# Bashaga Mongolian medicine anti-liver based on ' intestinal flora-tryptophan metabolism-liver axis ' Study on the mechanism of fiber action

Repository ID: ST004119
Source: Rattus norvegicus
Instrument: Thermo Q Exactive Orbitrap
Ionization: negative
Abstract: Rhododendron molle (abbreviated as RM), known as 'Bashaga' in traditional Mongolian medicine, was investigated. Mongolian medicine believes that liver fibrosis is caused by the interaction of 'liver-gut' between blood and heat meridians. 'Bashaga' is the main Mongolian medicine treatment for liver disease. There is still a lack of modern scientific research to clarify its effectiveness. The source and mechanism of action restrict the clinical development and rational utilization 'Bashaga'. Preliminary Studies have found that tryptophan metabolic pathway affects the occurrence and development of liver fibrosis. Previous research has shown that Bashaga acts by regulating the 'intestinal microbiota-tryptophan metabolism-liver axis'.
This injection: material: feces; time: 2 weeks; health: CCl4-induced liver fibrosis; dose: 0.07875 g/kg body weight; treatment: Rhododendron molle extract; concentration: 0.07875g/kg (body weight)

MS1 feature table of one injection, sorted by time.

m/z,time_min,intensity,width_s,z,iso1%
453.3009,9.26,4.9e5,6,-,-
568.3614,9.26,4.3e5,11,1,40
533.2578,9.26,3.9e5,15,1,30
479.3378,9.26,2.7e5,19,-,-
548.2968,9.26,1.8e5,9,-,-
441.2677,9.26,1.7e5,17,-,-
473.3276,9.26,1.7e5,9,-,-
461.3275,9.26,1.6e5,11,-,-
329.0280,9.26,7.8e4,30,-,-
517.3379,9.26,7.3e4,17,-,-
112.9843,9.29,5.2e5,71,-,-
114.9328,9.29,5.2e5,58,-,-
398.1765,9.29,4.9e5,11,-,-
621.5069,9.29,4.3e5,6,-,-
434.1529,9.29,4.0e5,11,-,-
354.1873,9.29,4.0e5,9,-,-
701.4499,9.29,3.6e5,13,-,-
446.3268,9.29,3.2e5,6,1,34
447.1897,9.29,3.0e5,11,1,29
383.2205,9.29,3.0e5,11,-,-
440.1871,9.29,2.8e5,9,-,-
580.3331,9.29,2.7e5,9,1,26
499.1095,9.29,2.4e5,11,-,-
652.4368,9.29,2.4e5,6,-,-
464.0941,9.29,2.4e5,13,-,-
335.2359,9.29,2.1e5,15,-,-
467.1567,9.29,2.1e5,11,-,-
134.8956,9.29,2.0e5,21,-,-
529.3204,9.29,1.7e5,17,1,30
553.3158,9.29,1.5e5,9,-,-
442.1659,9.29,1.2e5,11,-,-
442.2960,9.29,1.2e5,6,-,-
389.1552,9.29,1.0e5,15,-,-
429.2169,9.29,9.8e4,17,-,-
380.1871,9.29,9.7e4,11,-,-
535.1586,9.29,9.0e4,13,-,-
609.4726,9.29,3.5e4,32,-,-
236.8170,9.29,3.3e4,17,-,-
412.3432,9.33,5.6e5,11,-,-
433.2959,9.33,4.4e5,9,-,-
451.3277,9.33,4.3e5,11,1,25
428.1867,9.33,3.3e5,13,1,30
467.1728,9.33,2.7e5,11,1,38
507.3104,9.33,2.5e5,39,1,36
455.3166,9.33,2.4e5,11,-,-
443.3163,9.33,2.0e5,11,-,-
745.4346,9.33,2.0e5,6,-,-
507.3690,9.33,1.5e5,54,-,-
436.1498,9.33,1.5e5,11,-,-
444.1813,9.33,1.3e5,13,-,-
463.2888,9.33,1.3e5,84,-,-
301.0332,9.33,1.3e5,17,-,-
464.1798,9.33,9.7e4,19,-,-
458.2948,9.33,9.5e4,13,-,-
481.1699,9.33,9.4e4,15,-,-
598.2989,9.33,9.1e4,19,-,-
381.2316,9.33,9.0e4,209,-,-
567.0962,9.33,7.9e4,17,-,-
391.1541,9.33,7.3e4,9,-,-
539.3352,9.37,2.9e5,9,-,-
447.3115,9.37,2.2e5,13,-,-
461.3638,9.37,2.2e5,13,1,42
488.3340,9.37,6.2e4,13,-,-
568.2175,9.40,3.8e5,9,1,48
604.1948,9.40,3.3e5,9,1,34
118.9256,9.40,2.7e5,47,-,-
496.3280,9.40,2.0e5,9,-,-
469.3092,9.40,1.1e5,13,-,-
129.9351,9.40,1.1e5,17,-,-
535.3097,9.40,6.9e4,13,-,-
425.2675,9.40,6.0e4,15,-,-
499.3563,9.40,4.1e4,9,-,-
218.8761,9.40,3.7e4,11,-,-
413.2676,9.44,3.8e5,9,1,33
459.2730,9.44,3.7e5,9,-,-
583.4577,9.44,2.1e5,6,-,-
118.8985,9.44,1.9e5,47,-,-
578.2470,9.44,1.6e5,9,-,-
173.9253,9.44,1.5e5,17,-,-
171.9460,9.44,1.1e5,69,-,-
608.1887,9.44,1.1e5,9,-,-
463.2160,9.44,9.2e4,9,-,-
152.8855,9.44,8.7e4,17,-,-
481.2559,9.44,7.7e4,11,-,-
621.3354,9.44,6.4e4,15,-,-
180.8393,9.44,5.2e4,32,-,-
371.2257,9.44,4.6e4,15,-,-
603.4952,9.44,3.9e4,30,-,-
362.8754,9.44,3.9e4,32,-,-
551.3438,9.47,2.5e5,11,1,33
389.2697,9.47,2.4e5,11,1,29
409.2957,9.47,1.7e5,11,-,-
405.3013,9.47,1.4e5,9,-,-
425.3385,9.47,1.1e5,9,-,-
399.2669,9.47,9.3e4,9,-,-
345.2446,9.47,4.5e4,24,-,-
568.3341,9.47,4.3e4,9,-,-
627.4839,9.47,4.1e4,19,-,-
125.8720,9.47,4.0e4,24,-,-
312.2543,9.51,2.2e5,9,-,-
146.9225,9.51,1.4e5,26,-,-
647.3620,9.51,1.2e5,19,1,60
293.2486,9.51,1.1e5,15,-,-
479.3745,9.51,7.1e4,6,-,-
163.8964,9.51,6.7e4,24,-,-
326.9033,9.51,6.6e4,21,-,-
541.3166,9.51,4.5e4,17,-,-
325.1112,9.51,4.1e4,13,-,-
215.8680,9.51,3.9e4,11,-,-
122.8929,9.51,3.9e4,32,-,-
338.8589,9.51,3.9e4,15,-,-
579.4264,9.51,3.5e4,9,-,-
215.0012,9.51,3.3e4,51,-,-
165.8935,9.51,3.0e4,17,-,-
415.3178,9.51,3.0e4,19,-,-
473.3271,9.55,2.7e5,9,1,35
257.2121,9.55,2.5e5,11,1,17
313.1112,9.55,2.3e5,9,-,-
591.3187,9.55,2.0e5,15,1,33
506.3245,9.55,1.4e5,8,-,-
527.3954,9.55,1.3e5,9,-,-
401.2694,9.55,1.3e5,9,-,-
535.4003,9.55,1.1e5,21,1,41
447.3483,9.55,1.1e5,9,-,-
411.3480,9.55,8.9e4,34,-,-
332.0853,9.55,5.4e4,15,-,-
411.8808,9.55,3.5e4,17,-,-
434.3356,9.58,4.1e5,19,-,-
501.3200,9.58,1.4e5,11,1,41
444.3104,9.58,1.2e5,8,-,-
469.2573,9.58,1.1e5,37,1,30
549.3198,9.58,8.0e4,49,-,-
219.8450,9.58,2.9e4,21,-,-
482.1463,9.62,5.5e5,13,1,31
445.1741,9.62,4.8e5,15,-,-
443.1739,9.62,3.9e5,11,-,-
395.1741,9.62,2.7e5,13,-,-
460.0822,9.62,2.3e5,8,-,-
413.1637,9.62,2.2e5,13,-,-
458.0854,9.62,2.0e5,13,3,127
447.1693,9.62,1.7e5,6,-,-
517.3602,9.62,1.5e5,6,-,-
473.3635,9.62,1.4e5,24,1,36
457.3325,9.62,1.0e5,8,-,-
594.3780,9.62,7.9e4,13,-,-
462.0791,9.62,6.2e4,6,-,-
697.4883,9.62,5.6e4,11,-,-
471.3114,9.62,4.9e4,11,-,-
235.9257,9.62,3.9e4,32,-,-
112.9980,9.62,3.5e4,21,-,-
325.2747,9.65,4.6e5,11,1,19
537.3202,9.65,2.9e5,9,1,37
585.3518,9.65,2.7e5,11,1,29
636.3489,9.65,2.3e5,11,1,27
640.2917,9.65,2.2e5,11,1,39
569.2573,9.65,2.0e5,9,1,38
558.3335,9.65,1.2e5,11,-,-
511.3426,9.65,1.2e5,6,-,-
508.3405,9.65,1.1e5,6,1,34
559.4002,9.65,1.1e5,6,-,-
447.3118,9.65,1.1e5,9,-,-
462.1642,9.65,1.0e5,9,-,-
459.4249,9.65,9.9e4,15,-,-
668.2866,9.65,8.8e4,11,-,-
499.3095,9.65,6.8e4,17,-,-
543.0985,9.65,6.2e4,9,-,-
437.3272,9.65,5.7e4,24,-,-
557.3144,9.65,5.3e4,13,-,-
586.5049,9.65,5.0e4,28,-,-
651.3735,9.65,4.9e4,9,-,-
968.5904,9.65,4.3e4,13,-,-
200.8507,9.65,3.8e4,19,-,-
467.3144,9.69,2.9e5,11,1,26
494.3337,9.69,1.0e5,9,-,-
349.2746,9.69,6.2e4,26,-,-
704.3364,9.69,4.8e4,13,-,-
195.1383,9.69,4.8e4,15,-,-
268.1470,9.69,4.5e4,15,-,-
412.3515,9.69,3.9e4,19,-,-
145.9301,9.69,3.8e4,30,-,-
197.8891,9.69,3.7e4,28,-,-
425.2003,9.69,3.3e4,11,-,-
384.3566,9.69,3.3e4,54,-,-
388.3068,9.72,4.9e5,11,-,-
342.1138,9.72,1.6e5,19,-,-
321.2436,9.72,9.5e4,17,-,-
378.2780,9.72,8.4e4,15,-,-
405.0656,9.72,6.4e4,19,-,-
573.4159,9.72,6.0e4,11,-,-
487.3427,9.72,2.8e4,13,-,-
339.2152,9.76,3.9e5,9,-,-
371.1530,9.76,1.8e5,9,-,-
439.2463,9.76,1.5e5,17,1,31
551.3441,9.76,1.4e5,11,-,-
356.2806,9.76,1.4e5,15,-,-
605.4421,9.76,1.3e5,39,1,44
571.3998,9.76,1.0e5,13,-,-
523.3050,9.76,9.4e4,9,-,-
115.9150,9.76,6.0e4,11,-,-
370.1448,9.76,4.4e4,11,-,-
323.1064,9.76,3.2e4,15,-,-
475.3428,9.79,4.2e5,9,1,28
333.1353,9.79,2.8e5,17,-,-
350.1254,9.79,1.9e5,21,1,26
350.2698,9.79,1.2e5,9,-,-
352.2860,9.79,1.1e5,6,-,-
463.3433,9.79,1.0e5,11,-,-
532.3019,9.79,9.7e4,9,-,-
384.1611,9.79,8.5e4,47,-,-
443.3164,9.79,8.1e4,9,-,-
521.3838,9.79,4.1e4,13,-,-
401.1230,9.79,3.8e4,11,-,-
112.9843,9.83,5.0e5,19,-,-
418.2961,9.83,3.7e5,9,-,-
595.3850,9.83,3.6e5,9,1,34
404.3168,9.83,2.3e5,7,-,-
459.3117,9.83,2.2e5,9,1,25
538.3229,9.83,1.8e5,9,-,-
398.2911,9.83,1.8e5,9,-,-
671.3649,9.83,1.4e5,7,-,-
511.3043,9.83,1.3e5,11,-,-
326.2700,9.83,1.3e5,13,-,-
428.2888,9.83,1.1e5,7,-,-
475.3278,9.83,7.9e4,7,-,-
433.0606,9.83,4.9e4,13,-,-
417.3011,9.83,4.9e4,9,-,-
523.3645,9.83,3.7e4,28,-,-
148.9379,9.83,3.4e4,28,-,-
102.9322,9.83,3.1e4,11,-,-
413.3061,9.87,4.8e5,6,1,35
655.3381,9.87,2.0e5,6,-,-
283.2278,9.87,1.7e5,11,-,-
146.9224,9.87,1.3e5,19,-,-
638.3476,9.87,1.2e5,11,-,-
365.0731,9.87,8.1e4,19,-,-
466.3314,9.87,6.4e4,6,-,-
538.4225,9.87,5.6e4,9,-,-
482.3570,9.87,5.1e4,19,-,-
417.2106,9.87,4.5e4,32,-,-
226.9088,9.87,4.2e4,64,-,-
413.8817,9.87,3.9e4,15,-,-
475.2890,9.87,3.6e4,28,-,-
345.8940,9.87,3.5e4,15,-,-
401.9253,9.87,3.5e4,11,-,-
550.3230,9.87,3.5e4,28,-,-
211.9138,9.87,3.3e4,17,-,-
138.0185,9.87,3.2e4,24,-,-
509.3843,9.87,3.0e4,30,-,-
498.3438,9.90,2.4e5,24,1,28
441.3333,9.90,2.1e5,11,-,-
471.3249,9.90,1.7e5,11,1,36
673.5405,9.90,1.4e5,26,1,50
458.3235,9.90,9.3e4,9,-,-
234.8196,9.90,9.0e4,43,-,-
481.3533,9.90,9.0e4,24,-,-
148.9177,9.90,7.3e4,51,-,-
394.8905,9.90,7.1e4,36,-,-
503.3359,9.90,5.8e4,15,-,-
485.2939,9.90,4.9e4,22,-,-
491.3744,9.90,2.8e4,9,-,-
118.9256,9.94,2.6e5,24,-,-
489.2315,9.94,6.0e4,11,-,-
523.3481,9.94,5.7e4,17,-,-
425.2829,9.94,4.5e4,11,-,-
700.9068,9.94,4.2e4,9,-,-
228.9044,9.94,3.1e4,28,-,-
447.3480,9.97,2.4e5,11,-,-
313.2748,9.97,1.4e5,13,-,-
403.2853,10.01,5.6e5,9,-,-
473.2884,10.01,5.3e5,6,1,28
594.3774,10.01,4.9e5,13,-,-
132.9223,10.01,4.7e5,58,-,-
490.2786,10.01,4.3e5,6,-,-
192.9281,10.01,1.6e5,73,-,-
545.2187,10.01,1.2e5,6,-,-
495.2705,10.01,1.1e5,13,-,-
191.1070,10.01,5.8e4,62,-,-
609.4716,10.01,5.0e4,15,-,-
207.1021,10.01,4.0e4,49,-,-
299.9185,10.01,3.6e4,26,-,-
441.2315,10.05,4.4e5,17,1,29
297.1528,10.05,3.6e5,37,1,17
365.2306,10.05,1.8e5,6,-,-
471.3477,10.05,1.2e5,15,1,40
535.2734,10.05,1.2e5,15,-,-
194.9236,10.05,6.0e4,58,-,-
662.3645,10.05,5.2e4,9,-,-
611.3671,10.05,3.8e4,9,-,-
401.1425,10.08,4.4e5,9,1,28
455.3167,10.08,3.8e5,9,-,-
471.3109,10.08,3.4e5,9,1,39
453.1950,10.08,3.1e5,9,-,-
444.3118,10.08,2.0e5,15,-,-
423.3116,10.08,1.2e5,9,-,-
459.3483,10.08,1.1e5,26,-,-
523.3045,10.08,8.2e4,9,-,-
269.2123,10.08,7.7e4,13,-,-
396.8910,10.08,7.3e4,45,-,-
163.9125,10.08,6.0e4,34,-,-
382.2964,10.08,5.3e4,17,-,-
373.2612,10.08,3.6e4,13,-,-
452.9229,10.08,3.3e4,17,-,-
564.3386,10.12,2.1e5,9,-,-
146.9223,10.12,1.2e5,13,-,-
431.3165,10.12,1.0e5,15,-,-
209.9184,10.12,8.9e4,60,-,-
477.2314,10.12,7.8e4,9,-,-
538.3231,10.12,6.4e4,17,-,-
260.9162,10.12,5.5e4,41,-,-
229.9157,10.12,5.0e4,28,-,-
117.9307,10.12,3.1e4,26,-,-
115.9152,10.15,1.0e5,32,-,-
469.9128,10.15,3.7e4,36,-,-
376.8532,10.15,3.6e4,17,-,-
469.3092,10.15,3.4e4,9,-,-
427.8503,10.15,3.3e4,34,-,-
564.4371,10.15,3.1e4,13,-,-
607.4579,10.19,3.0e5,34,1,27
462.1205,10.19,2.3e5,6,-,-
374.2702,10.19,1.4e5,6,-,-
375.1483,10.19,8.6e4,6,-,-
629.4388,10.19,5.2e4,15,-,-
536.2753,10.19,4.9e4,24,-,-
258.8448,10.19,4.3e4,45,-,-
347.2585,10.19,3.2e4,13,-,-
469.3322,10.22,4.9e5,9,-,-
460.3390,10.22,4.0e5,9,1,20
461.3274,10.22,1.7e5,9,-,-
402.3221,10.22,1.5e5,11,-,-
160.9345,10.22,8.6e4,34,-,-
966.5748,10.22,7.9e4,17,1,66
239.1287,10.22,4.9e4,28,-,-
238.9314,10.22,4.0e4,28,-,-
511.2731,10.22,3.8e4,21,-,-
445.3201,10.26,5.3e5,9,1,27
339.2150,10.26,3.5e5,9,-,-
409.3434,10.26,2.7e5,9,-,-
391.3063,10.26,2.0e5,9,-,-
356.2056,10.26,1.7e5,9,-,-
371.1532,10.26,1.4e5,9,-,-
509.2689,10.26,1.3e5,9,-,-
609.4729,10.26,1.2e5,9,-,-
447.3479,10.26,1.2e5,9,-,-
761.5208,10.26,7.2e4,30,-,-
411.1456,10.26,6.3e4,13,-,-
535.3094,10.26,5.4e4,15,-,-
612.3147,10.26,4.7e4,9,-,-
225.1492,10.26,4.0e4,24,-,-
117.9178,10.29,4.8e5,49,-,-
340.2855,10.29,4.6e5,11,1,23
453.3950,10.29,3.7e5,56,1,31
453.1952,10.29,3.5e5,9,-,-
338.2702,10.29,3.5e5,17,1,23
353.2310,10.29,2.9e5,9,-,-
385.1688,10.29,2.8e5,9,1,19
457.3322,10.29,1.7e5,9,-,-
473.2917,10.29,1.6e5,13,-,-
410.2733,10.29,1.3e5,6,-,-
440.2109,10.29,9.2e4,9,-,-
146.9265,10.29,8.0e4,21,-,-
553.3198,10.29,8.0e4,17,-,-
189.8502,10.29,6.8e4,34,-,-
339.1267,10.29,5.5e4,19,-,-
419.3145,10.29,4.5e4,9,-,-
532.9260,10.29,4.5e4,26,-,-
199.9110,10.29,4.1e4,43,-,-
473.3272,10.33,5.6e5,9,-,-
118.9256,10.33,5.0e5,19,1,5
623.4158,10.33,3.4e5,9,1,43
316.7788,10.33,7.6e4,23,1,23
174.0011,10.33,7.3e4,9,-,-
257.8565,10.33,6.2e4,19,-,-
497.2940,10.33,5.6e4,23,-,-
509.3295,10.33,4.5e4,17,-,-
481.2581,10.33,3.9e4,26,-,-
467.2985,10.33,3.9e4,19,-,-
587.4313,10.33,3.9e4,34,1,43
356.0472,10.33,3.6e4,17,-,-
326.2700,10.37,4.7e5,6,-,-
184.9151,10.37,1.8e5,81,-,-
356.1298,10.37,1.5e5,19,-,-
346.1007,10.37,1.5e5,13,-,-
461.3635,10.37,1.3e5,9,-,-
214.8587,10.37,1.3e5,43,-,-
431.3163,10.37,1.2e5,15,-,-
473.3632,10.37,1.1e5,11,1,19
415.3216,10.37,8.2e4,13,-,-
328.9038,10.37,8.1e4,73,-,-
212.9103,10.37,8.0e4,51,-,-
342.8726,10.37,6.7e4,58,-,-
254.8516,10.37,6.2e4,17,-,-
464.2890,10.37,6.1e4,11,-,-
359.8628,10.37,6.1e4,32,-,-
235.8436,10.37,5.1e4,15,-,-
174.8629,10.37,4.7e4,15,-,-
330.8993,10.37,4.4e4,41,-,-
509.2882,10.40,3.2e5,9,-,-
412.1045,10.40,2.7e5,9,-,-
325.1324,10.40,2.3e5,9,-,-
495.0396,10.40,1.6e5,15,-,-
